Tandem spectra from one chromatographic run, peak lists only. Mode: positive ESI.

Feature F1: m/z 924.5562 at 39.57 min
326.202 (76), 614.382 (96), 665.678 (307), 836.652 (99), 837.808 (90), 839.623 (999), 840.645 (295), 860.347 (85), 864.329 (85), 865.503 (102), 866.836 (118), 880.929 (267), 889.474 (254), 902.790 (79), 906.771 (394), 907.645 (199), 915.895 (272), 916.559 (95)

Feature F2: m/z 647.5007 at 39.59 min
185.075 (30), 187.197 (36), 189.160 (32), 203.147 (114), 269.220 (158), 343.320 (33), 361.313 (999), 587.496 (49), 589.366 (31), 629.495 (136), 630.319 (51)

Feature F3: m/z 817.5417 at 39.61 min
184.073 (73), 457.315 (93), 459.396 (176), 479.266 (480), 481.279 (181), 507.339 (118), 576.332 (97), 631.592 (95), 632.629 (526), 688.368 (999), 732.598 (71), 743.927 (201), 744.621 (374), 757.471 (101), 758.459 (93), 759.616 (121), 799.638 (159), 800.699 (465)

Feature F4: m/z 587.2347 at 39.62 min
95.084 (441), 111.000 (326), 140.143 (999), 153.916 (354), 193.082 (408), 205.036 (380), 211.201 (376), 313.993 (324), 341.999 (467), 389.059 (371), 452.328 (402), 466.040 (409), 474.423 (445), 503.119 (405), 560.293 (366), 561.802 (411)

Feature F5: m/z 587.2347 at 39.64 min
211.128 (299), 212.205 (99), 340.028 (119), 341.016 (75), 342.015 (190), 447.415 (194), 474.431 (253), 475.481 (108), 501.773 (46), 503.148 (48), 526.649 (48), 527.572 (49), 529.292 (111), 542.641 (58), 543.783 (47), 568.446 (185), 569.646 (939), 570.302 (999)

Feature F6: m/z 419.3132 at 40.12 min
71.068 (75), 85.119 (194), 127.018 (644), 148.905 (188), 261.093 (44), 275.041 (999), 289.104 (39), 293.094 (403), 401.350 (37)

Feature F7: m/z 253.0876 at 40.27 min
59.055 (182), 128.978 (63), 136.992 (44), 138.086 (76), 141.014 (56), 150.963 (49), 165.161 (96), 168.949 (52), 192.962 (442), 194.970 (467), 196.160 (184), 207.148 (104), 210.960 (583), 211.936 (46), 217.151 (163), 225.242 (70), 235.115 (999), 236.112 (168)

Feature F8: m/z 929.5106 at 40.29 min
282.958 (146), 647.609 (55), 669.532 (999), 670.532 (142)

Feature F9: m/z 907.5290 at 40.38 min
361.346 (63), 646.903 (79), 647.600 (999), 648.649 (90), 665.701 (98), 713.031 (55), 791.082 (38), 822.477 (83), 825.636 (38), 833.694 (35), 847.589 (115), 848.629 (77), 849.556 (35), 863.164 (46), 871.497 (58), 888.332 (38), 889.565 (105), 890.505 (109)

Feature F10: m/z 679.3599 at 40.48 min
285.338 (94), 309.220 (109), 339.107 (134), 366.989 (170), 533.488 (111), 555.677 (112), 574.438 (104), 594.019 (200), 605.414 (116), 619.332 (327), 620.142 (101), 621.451 (351), 635.220 (107), 643.334 (152), 644.479 (104), 660.932 (165), 661.661 (999), 662.691 (971)

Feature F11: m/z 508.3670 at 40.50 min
314.349 (999), 449.966 (36), 453.266 (47), 490.526 (148), 491.478 (57)

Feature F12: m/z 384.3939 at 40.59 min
103.074 (390), 174.990 (170), 271.329 (93), 272.261 (62), 310.320 (84), 323.319 (698), 324.306 (245), 326.297 (78), 328.200 (122), 337.259 (194), 341.124 (72), 342.211 (116), 348.014 (67), 349.229 (73), 356.400 (122), 357.245 (83), 366.293 (999), 367.285 (516)

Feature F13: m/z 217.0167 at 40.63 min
111.115 (61), 114.130 (49), 115.053 (99), 133.127 (120), 147.117 (138), 155.057 (815), 157.046 (999), 157.951 (68), 159.046 (37), 173.050 (555), 174.894 (95), 175.966 (105), 189.142 (70), 199.151 (457), 200.139 (52)

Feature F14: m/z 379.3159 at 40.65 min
109.013 (47), 123.130 (70), 137.124 (84), 151.139 (54), 239.279 (74), 247.216 (48), 253.096 (50), 267.309 (59), 291.284 (102), 295.323 (52), 309.324 (42), 319.268 (172), 322.324 (44), 323.303 (76), 343.412 (148), 361.389 (999), 362.324 (75), 370.891 (111)

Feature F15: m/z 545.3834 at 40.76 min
138.111 (70), 277.137 (83), 318.372 (83), 381.315 (81), 405.289 (93), 457.380 (100), 459.748 (78), 461.045 (113), 483.314 (109), 485.241 (275), 487.309 (384), 489.310 (124), 500.083 (115), 509.272 (92), 513.542 (81), 527.348 (999), 528.306 (451), 536.994 (87)

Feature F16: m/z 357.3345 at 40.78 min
115.065 (64), 189.158 (95), 197.030 (74), 234.147 (43), 245.159 (53), 265.253 (88), 269.282 (126), 282.831 (80), 285.311 (170), 296.250 (62), 297.131 (92), 299.111 (85), 301.239 (109), 321.337 (69), 323.297 (77), 325.255 (65), 339.398 (999), 340.305 (209)

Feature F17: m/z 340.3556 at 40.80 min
95.020 (30), 97.083 (57), 98.041 (34), 138.042 (35), 248.218 (51), 250.295 (61), 266.223 (69), 267.213 (149), 268.240 (443), 280.246 (51), 284.258 (422), 285.275 (218), 286.279 (999), 322.220 (107), 323.304 (64)

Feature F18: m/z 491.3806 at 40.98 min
123.045 (34), 270.309 (58), 351.020 (37), 401.376 (80), 419.437 (149), 431.321 (257), 433.352 (288), 434.109 (35), 435.316 (35), 445.508 (81), 449.432 (57), 455.233 (114), 456.095 (35), 463.429 (43), 473.393 (999), 474.334 (166), 482.547 (78)

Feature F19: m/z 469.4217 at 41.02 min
128.953 (619), 170.941 (354), 179.842 (344), 193.184 (393), 328.837 (482), 329.171 (977), 330.382 (411), 387.164 (472), 469.423 (999)

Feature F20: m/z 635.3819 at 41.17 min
401.241 (39), 457.293 (326), 513.354 (101), 523.417 (48), 579.377 (999)

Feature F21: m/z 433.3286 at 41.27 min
83.091 (75), 85.023 (666), 99.032 (223), 127.031 (963), 141.028 (866), 148.937 (154), 167.046 (99), 275.069 (983), 289.050 (772), 293.136 (999), 307.164 (583), 321.028 (59), 322.909 (46), 415.357 (131), 416.309 (63)

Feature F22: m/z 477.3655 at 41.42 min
295.129 (57), 389.343 (58), 393.151 (107), 403.271 (116), 405.281 (60), 415.218 (143), 417.364 (139), 419.455 (172), 421.282 (102), 431.451 (112), 434.096 (54), 435.652 (85), 442.484 (62), 455.028 (70), 458.474 (162), 459.437 (999), 460.451 (528), 468.364 (61)

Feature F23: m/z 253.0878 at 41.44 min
59.062 (310), 109.058 (65), 111.125 (51), 138.034 (51), 168.991 (63), 181.176 (68), 191.161 (51), 193.010 (410), 194.989 (741), 196.128 (311), 197.071 (107), 207.193 (153), 211.119 (638), 217.224 (161), 218.194 (49), 225.189 (71), 235.173 (999), 236.240 (361)

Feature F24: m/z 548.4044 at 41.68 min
394.470 (341), 505.451 (36), 530.485 (999), 531.472 (104)

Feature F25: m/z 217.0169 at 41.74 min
95.029 (47), 111.089 (61), 114.945 (55), 129.028 (71), 133.026 (40), 147.169 (50), 148.927 (55), 154.962 (595), 156.160 (46), 157.057 (999), 158.112 (76), 158.969 (37), 171.006 (31), 173.095 (621), 175.104 (141), 176.015 (125), 199.002 (828), 200.109 (58)

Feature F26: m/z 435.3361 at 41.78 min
84.991 (256), 127.059 (360), 128.101 (301), 140.998 (478), 142.074 (323), 276.171 (331), 277.093 (272), 290.129 (210), 291.125 (171), 294.173 (180), 295.236 (288), 308.279 (171), 309.139 (302), 323.027 (158), 377.202 (456), 417.401 (999), 418.299 (325), 435.331 (940)

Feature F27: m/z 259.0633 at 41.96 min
120.842 (193), 131.119 (182), 134.988 (180), 146.981 (190), 171.214 (109), 173.108 (171), 185.123 (166), 197.154 (362), 199.253 (104), 202.127 (220), 214.108 (257), 215.126 (464), 217.185 (598), 223.771 (123), 236.244 (117), 241.243 (741), 242.288 (999), 249.752 (103)

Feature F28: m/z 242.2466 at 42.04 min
95.118 (58), 102.091 (78), 109.919 (50), 122.074 (61), 142.010 (77), 156.079 (67), 168.214 (57), 169.179 (45), 172.167 (92), 181.961 (369), 183.025 (96), 196.204 (112), 200.194 (150), 201.231 (106), 206.157 (105), 208.072 (100), 224.088 (999), 225.130 (885)

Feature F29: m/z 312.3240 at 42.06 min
189.202 (62), 221.234 (77), 230.173 (87), 238.166 (85), 239.146 (124), 251.138 (77), 252.107 (262), 253.153 (202), 254.208 (149), 255.050 (108), 257.294 (138), 267.276 (66), 270.315 (69), 272.281 (84), 277.211 (63), 284.277 (80), 294.258 (999), 295.181 (523)

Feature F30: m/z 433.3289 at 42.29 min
85.059 (527), 99.060 (226), 127.038 (768), 141.073 (837), 148.980 (132), 275.105 (837), 289.077 (999), 293.180 (345), 307.209 (335), 415.428 (38)

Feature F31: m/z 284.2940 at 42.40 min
186.193 (36), 214.222 (31), 247.307 (66), 249.264 (516), 266.262 (263), 267.272 (999)

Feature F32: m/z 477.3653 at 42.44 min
90.024 (466), 109.100 (731), 123.116 (533), 128.953 (924), 219.154 (493), 311.784 (409), 405.333 (999)

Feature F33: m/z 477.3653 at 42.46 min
225.064 (42), 265.130 (43), 365.278 (41), 393.137 (160), 416.419 (48), 417.259 (166), 418.258 (53), 419.465 (135), 421.275 (154), 431.459 (55), 433.232 (80), 434.227 (43), 435.289 (49), 441.420 (95), 458.454 (80), 459.429 (999), 460.305 (396), 468.485 (67)

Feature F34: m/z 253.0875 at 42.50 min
122.973 (45), 136.952 (32), 137.973 (76), 151.008 (42), 170.876 (30), 176.956 (34), 179.158 (52), 193.041 (348), 194.965 (488), 196.191 (166), 207.161 (56), 210.970 (630), 217.182 (92), 225.219 (68), 235.078 (999), 236.090 (221)

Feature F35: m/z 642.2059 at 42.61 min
223.025 (184), 314.244 (41), 355.048 (377), 371.067 (778), 445.159 (238), 519.682 (42), 527.344 (41), 557.497 (137), 576.977 (113), 582.342 (57), 584.499 (60), 593.047 (999), 593.720 (57), 607.253 (324), 623.743 (138), 624.585 (181), 625.520 (193), 633.623 (39)

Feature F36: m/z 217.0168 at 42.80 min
107.131 (39), 115.092 (47), 119.124 (82), 121.052 (49), 131.004 (37), 147.063 (61), 155.065 (581), 156.984 (999), 158.033 (180), 161.083 (78), 173.088 (775), 174.108 (33), 175.087 (107), 176.005 (207), 188.096 (43), 198.113 (79), 199.092 (768), 200.131 (63)

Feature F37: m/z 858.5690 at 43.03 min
184.006 (204), 503.234 (201), 504.429 (120), 544.503 (81), 598.494 (78), 651.709 (135), 659.696 (152), 673.747 (999), 755.531 (96), 769.030 (77), 771.617 (639), 772.793 (84), 773.811 (142), 796.552 (127), 798.674 (76), 799.677 (428), 840.951 (357), 841.789 (111)

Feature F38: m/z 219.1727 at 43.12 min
107.078 (439), 121.105 (920), 123.059 (539), 135.098 (852), 135.853 (108), 140.953 (147), 147.066 (145), 149.146 (819), 156.018 (99), 159.008 (892), 161.167 (120), 163.081 (766), 173.150 (543), 176.207 (341), 177.123 (242), 191.131 (610), 201.145 (999), 203.189 (492)

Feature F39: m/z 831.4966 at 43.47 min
283.023 (999), 549.565 (327), 571.573 (316), 575.369 (32), 589.657 (59), 813.748 (31)

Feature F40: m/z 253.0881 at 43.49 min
58.995 (334), 133.043 (40), 138.149 (42), 153.105 (41), 169.027 (112), 175.069 (55), 179.975 (40), 192.965 (419), 194.955 (503), 196.011 (166), 197.029 (72), 207.177 (117), 211.049 (729), 217.211 (172), 218.182 (44), 225.217 (71), 235.112 (999), 236.234 (314)

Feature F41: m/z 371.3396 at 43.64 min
116.967 (67), 195.036 (582), 268.949 (44), 310.996 (47), 329.006 (59), 353.042 (26), 371.340 (999)

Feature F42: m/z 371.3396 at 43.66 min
128.999 (66), 133.032 (40), 146.961 (65), 194.957 (289), 241.239 (89), 259.180 (245), 269.102 (45), 286.962 (66), 289.026 (51), 294.988 (106), 310.993 (155), 313.079 (72), 328.979 (999), 329.922 (60), 353.186 (350), 354.165 (97), 355.167 (68), 362.850 (41)

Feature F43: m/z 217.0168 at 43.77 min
95.059 (31), 111.051 (94), 115.041 (100), 118.101 (32), 129.170 (116), 133.095 (71), 135.123 (43), 155.073 (492), 156.969 (999), 158.134 (90), 161.167 (48), 173.130 (430), 175.116 (90), 175.996 (70), 189.175 (113), 199.098 (484)

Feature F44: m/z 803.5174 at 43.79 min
128.952 (35), 129.055 (54), 145.102 (42), 155.009 (41), 184.073 (509), 185.077 (62), 209.135 (34), 269.226 (54), 283.234 (40), 293.226 (146), 311.236 (218), 339.288 (999), 385.272 (251), 404.180 (34), 463.203 (34), 539.286 (38), 598.982 (38), 718.085 (35)

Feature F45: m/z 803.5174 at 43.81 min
184.075 (60), 269.255 (43), 293.279 (121), 311.294 (175), 339.315 (999), 340.364 (85), 385.322 (528), 465.368 (117), 475.363 (156), 575.703 (38), 604.724 (82), 718.084 (43), 729.534 (64), 743.696 (50), 745.705 (84), 761.593 (37), 785.589 (769), 786.587 (83)

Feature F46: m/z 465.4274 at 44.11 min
111.073 (41), 125.095 (34), 239.166 (42), 241.234 (33), 255.164 (38), 267.299 (36), 269.254 (42), 283.268 (55), 295.304 (49), 297.303 (58), 309.250 (46), 337.299 (39), 375.372 (870), 391.434 (60), 393.349 (999), 411.386 (290), 447.461 (190), 448.485 (41)

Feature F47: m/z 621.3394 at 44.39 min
147.117 (54), 161.096 (155), 173.036 (107), 215.142 (89), 223.051 (164), 225.067 (526), 229.098 (422), 239.082 (503), 271.205 (127), 275.059 (72), 279.114 (125), 281.129 (97), 337.192 (179), 415.179 (779), 433.153 (152), 453.121 (110), 509.183 (112), 621.348 (999)

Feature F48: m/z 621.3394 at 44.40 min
161.012 (56), 172.983 (45), 225.031 (178), 228.997 (99), 239.029 (190), 241.190 (63), 271.190 (130), 279.174 (48), 281.162 (50), 335.170 (136), 337.173 (155), 351.199 (43), 415.207 (999), 416.207 (180), 433.132 (71), 509.237 (272), 565.290 (769), 603.521 (103)

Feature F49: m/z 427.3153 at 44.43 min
111.005 (80), 128.960 (197), 185.143 (68), 217.034 (75), 259.141 (57), 269.165 (999), 287.160 (225), 295.120 (118), 297.181 (96), 309.204 (64), 315.115 (143), 353.234 (83), 355.290 (165), 367.013 (130), 371.331 (135), 381.328 (84), 409.287 (866), 410.486 (162)

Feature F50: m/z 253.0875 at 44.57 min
59.038 (294), 137.076 (37), 138.052 (46), 153.072 (38), 155.148 (37), 165.190 (80), 169.032 (80), 175.021 (47), 177.109 (57), 193.073 (314), 194.212 (69), 195.002 (699), 196.208 (195), 207.178 (46), 211.023 (482), 217.210 (201), 218.152 (53), 235.172 (999)

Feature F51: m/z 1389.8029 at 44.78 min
443.414 (170), 504.659 (176), 512.219 (311), 554.732 (271), 638.541 (536), 773.493 (430), 791.553 (195), 860.856 (171), 1068.205 (269), 1080.802 (166), 1138.555 (170), 1159.547 (242), 1292.074 (232), 1305.064 (349), 1309.117 (374), 1360.974 (187), 1371.063 (301), 1372.091 (999)

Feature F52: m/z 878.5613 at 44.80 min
268.961 (44), 286.907 (999), 599.398 (32), 623.226 (30), 639.581 (31), 791.518 (36), 793.505 (32), 818.551 (55), 819.840 (37), 847.640 (34), 860.662 (184), 861.578 (39)

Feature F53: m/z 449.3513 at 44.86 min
83.091 (99), 85.098 (450), 99.068 (312), 100.022 (119), 141.083 (755), 142.090 (756), 143.096 (187), 149.055 (92), 166.983 (86), 289.238 (134), 290.162 (375), 291.155 (460), 307.220 (314), 308.224 (958), 309.203 (999), 391.459 (90), 413.294 (90), 431.409 (630)

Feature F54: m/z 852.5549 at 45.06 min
183.948 (999), 286.928 (124), 469.529 (158), 634.375 (191), 653.656 (383), 681.447 (130), 716.417 (136), 754.718 (179), 765.569 (482), 767.843 (163), 792.615 (329), 793.821 (177), 794.846 (150), 810.181 (370), 811.041 (124), 833.485 (147), 834.716 (595), 835.821 (145)

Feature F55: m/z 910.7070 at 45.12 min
269.209 (163), 311.199 (149), 548.358 (164), 649.995 (379), 650.697 (999), 697.898 (147), 712.569 (155), 748.558 (156), 773.369 (216), 825.874 (147), 826.668 (437), 829.273 (161), 850.798 (203), 868.376 (330), 892.692 (297), 893.771 (322), 902.523 (217), 903.669 (273)

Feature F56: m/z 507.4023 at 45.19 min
252.937 (81), 329.266 (56), 395.258 (46), 405.274 (53), 409.351 (57), 434.478 (52), 447.379 (189), 448.305 (60), 450.139 (84), 461.550 (66), 462.779 (50), 471.495 (107), 488.595 (59), 489.485 (999), 490.430 (220)

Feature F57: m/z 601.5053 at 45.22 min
203.137 (33), 270.220 (59), 271.219 (37), 313.224 (576), 314.255 (999), 315.260 (639), 369.298 (31), 583.532 (71), 584.531 (45), 601.508 (250)

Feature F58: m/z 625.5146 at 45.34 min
144.955 (91), 157.071 (85), 159.024 (94), 171.132 (88), 173.016 (86), 183.068 (79), 185.022 (130), 199.098 (83), 201.028 (137), 213.053 (81), 239.204 (171), 295.159 (68), 313.253 (335), 339.239 (999), 369.325 (278), 569.409 (96), 607.452 (198), 625.513 (578)

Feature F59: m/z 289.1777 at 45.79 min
88.089 (114), 105.008 (93), 106.144 (338), 107.072 (132), 124.012 (121), 155.954 (76), 191.214 (110), 201.181 (117), 207.203 (97), 211.137 (116), 219.270 (195), 227.250 (218), 229.160 (160), 231.032 (100), 243.180 (164), 248.088 (134), 271.175 (999), 272.180 (166)

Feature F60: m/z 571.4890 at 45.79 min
98.027 (60), 139.997 (86), 272.954 (585), 291.710 (61), 336.243 (58), 403.198 (144), 459.264 (999), 475.738 (61), 501.553 (67), 515.326 (501)

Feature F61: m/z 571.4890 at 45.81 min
430.357 (34), 431.150 (137), 459.427 (35), 511.406 (47), 512.455 (34), 513.399 (34), 515.410 (382), 516.518 (59), 535.535 (30), 553.504 (999), 554.484 (142), 555.423 (38), 562.965 (47)

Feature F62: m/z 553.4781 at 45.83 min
409.410 (81), 463.492 (124), 481.516 (999), 535.530 (398)

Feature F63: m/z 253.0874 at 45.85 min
59.039 (429), 137.075 (38), 138.158 (126), 139.132 (43), 169.018 (70), 175.077 (51), 177.034 (63), 179.152 (50), 191.209 (34), 193.030 (315), 195.011 (999), 196.128 (160), 197.170 (52), 210.967 (591), 217.165 (101), 235.155 (877), 236.190 (148)

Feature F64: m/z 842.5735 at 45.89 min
262.331 (322), 463.303 (440), 485.383 (526), 486.367 (316), 487.417 (288), 500.675 (150), 643.897 (178), 646.547 (235), 648.672 (174), 657.659 (480), 662.556 (173), 670.630 (229), 680.471 (215), 767.712 (163), 782.776 (366), 796.867 (186), 824.853 (999), 825.657 (259)

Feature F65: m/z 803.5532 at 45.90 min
203.107 (79), 204.069 (54), 219.163 (999), 220.140 (766), 221.119 (182), 729.825 (49), 730.592 (82), 784.886 (43), 785.879 (123), 786.574 (332)

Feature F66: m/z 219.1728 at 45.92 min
123.107 (39), 135.116 (155), 149.054 (67), 159.098 (81), 161.079 (32), 175.190 (53), 177.186 (102), 201.090 (102), 202.128 (69), 203.097 (999)

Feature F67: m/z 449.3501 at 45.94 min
85.033 (481), 86.002 (219), 99.023 (400), 100.017 (207), 140.998 (999), 142.050 (912), 143.064 (231), 148.939 (67), 150.030 (74), 288.224 (64), 289.188 (360), 290.125 (963), 291.093 (939), 307.198 (132), 308.161 (381), 309.172 (549), 391.405 (37), 431.393 (323)

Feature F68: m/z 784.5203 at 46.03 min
163.112 (65), 184.073 (999), 203.142 (140), 203.177 (34), 204.146 (57), 219.174 (506), 220.177 (198), 260.163 (70), 313.271 (84), 332.158 (34), 339.287 (32), 340.289 (34), 347.182 (96), 436.332 (49), 437.336 (52), 459.242 (49), 599.497 (87), 601.515 (42)

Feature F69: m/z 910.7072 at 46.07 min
282.941 (186), 284.017 (93), 284.961 (164), 474.181 (293), 628.560 (123), 647.563 (89), 648.478 (621), 649.549 (506), 650.588 (999), 651.536 (244), 692.391 (430), 791.488 (490), 792.777 (76), 850.592 (123), 852.053 (125), 853.734 (92), 893.089 (189), 893.788 (102)

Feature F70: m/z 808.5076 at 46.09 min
152.006 (120), 153.011 (10), 219.174 (73), 220.177 (40), 241.156 (69), 242.159 (41), 370.173 (295), 371.176 (235), 372.178 (40), 588.340 (101), 589.342 (249), 590.346 (83), 808.511 (999)

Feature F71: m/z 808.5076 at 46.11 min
241.136 (76), 242.132 (36), 370.213 (449), 371.202 (322), 372.201 (61), 588.439 (404), 589.410 (999), 590.388 (268)

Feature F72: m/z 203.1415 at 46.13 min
100.939 (149), 107.008 (142), 116.097 (219), 119.032 (200), 121.063 (294), 125.933 (234), 133.116 (322), 143.072 (207), 146.087 (190), 147.035 (248), 153.165 (160), 161.125 (410), 170.116 (143), 175.209 (958), 185.046 (999), 186.166 (533), 187.147 (121), 188.234 (115)

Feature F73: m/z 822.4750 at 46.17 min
368.290 (125), 386.206 (219), 460.343 (76), 483.390 (131), 484.415 (264), 525.414 (111), 586.458 (156), 604.373 (999), 623.615 (372), 637.610 (82), 686.860 (72), 724.609 (93), 762.505 (139), 763.638 (164), 766.539 (326), 787.576 (79), 793.700 (86), 804.644 (383)

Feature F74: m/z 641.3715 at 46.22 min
194.918 (669), 267.232 (90), 296.158 (108), 353.388 (85), 372.257 (102), 425.317 (80), 469.504 (237), 495.471 (190), 501.449 (106), 509.450 (105), 511.308 (123), 517.525 (773), 521.334 (98), 581.599 (134), 583.542 (282), 605.555 (103), 623.596 (992), 624.503 (999)

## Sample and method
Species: Homo sapiens
Instrument: LTQ Orbitrap Velos
Preparation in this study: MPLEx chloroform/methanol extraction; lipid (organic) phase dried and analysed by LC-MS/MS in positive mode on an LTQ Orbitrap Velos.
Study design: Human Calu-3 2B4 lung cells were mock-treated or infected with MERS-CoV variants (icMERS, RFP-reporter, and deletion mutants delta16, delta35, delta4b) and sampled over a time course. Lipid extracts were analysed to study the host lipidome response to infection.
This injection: material: Calu-3 2B4 cells; treatment: MERS-CoV delta16 mutant infection; time: 24 hours; method: lipidomics, positive mode
Project: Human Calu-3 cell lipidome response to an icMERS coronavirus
